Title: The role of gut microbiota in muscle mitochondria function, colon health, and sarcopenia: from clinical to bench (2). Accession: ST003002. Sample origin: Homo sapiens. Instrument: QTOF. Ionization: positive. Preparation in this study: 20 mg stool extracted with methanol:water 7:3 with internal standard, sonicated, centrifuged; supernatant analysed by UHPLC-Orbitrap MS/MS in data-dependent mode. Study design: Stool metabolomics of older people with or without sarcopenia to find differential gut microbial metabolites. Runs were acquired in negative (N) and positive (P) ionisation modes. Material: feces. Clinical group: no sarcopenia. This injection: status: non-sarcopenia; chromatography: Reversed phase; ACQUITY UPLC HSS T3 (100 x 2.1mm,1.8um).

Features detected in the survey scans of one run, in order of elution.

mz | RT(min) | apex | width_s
264.2 | 2.55 | 1.4e3 | 3
253.1 | 2.55 | 9.1e2 | 12
120.1 | 2.55 | 8.4e2 | 4
183.1 | 2.55 | 6.8e2 | 10
251.2 | 2.55 | 4.4e2 | 3
169.1 | 2.56 | 7.2e2 | 13
228.1 | 2.56 | 5.7e2 | 3
272.2 | 2.56 | 5.1e2 | 3
112.0 | 2.56 | 3.1e2 | 4
153.1 | 2.57 | 1.2e3 | 3
304.2 | 2.57 | 4.3e2 | 2
83.0 | 2.57 | 2.8e2 | 4
278.1 | 2.58 | 1.2e3 | 4
209.1 | 2.58 | 8.9e2 | 8
279.1 | 2.58 | 6.3e2 | 3
70.1 | 2.58 | 3.3e2 | 5
211.1 | 2.59 | 1.1e3 | 16
395.2 | 2.59 | 3.9e2 | 3
217.1 | 2.59 | 3.7e2 | 2
237.1 | 2.59 | 3.5e2 | 10
332.0 | 2.59 | 2.9e2 | 20
326.0 | 2.60 | 1.2e3 | 3
367.1 | 2.60 | 6.3e2 | 3
207.1 | 2.60 | 5.6e2 | 2
158.0 | 2.60 | 3.2e2 | 4
86.1 | 2.60 | 2.0e3 | 5
316.2 | 2.60 | 6.4e2 | 4
114.1 | 2.60 | 4.9e2 | 9
238.1 | 2.60 | 4.5e2 | 2
314.2 | 2.61 | 1.2e3 | 5
297.2 | 2.61 | 5.9e2 | 3
127.1 | 2.61 | 5.2e2 | 8
241.1 | 2.61 | 4.2e2 | 4
200.0 | 2.61 | 3.2e2 | 9
207.1 | 2.62 | 1.0e3 | 2
267.2 | 2.62 | 4.4e2 | 2
167.1 | 2.62 | 4.0e2 | 8
130.1 | 2.62 | 3.3e2 | 10
91.0 | 2.62 | 3.0e2 | 2
227.1 | 2.63 | 5.3e2 | 4
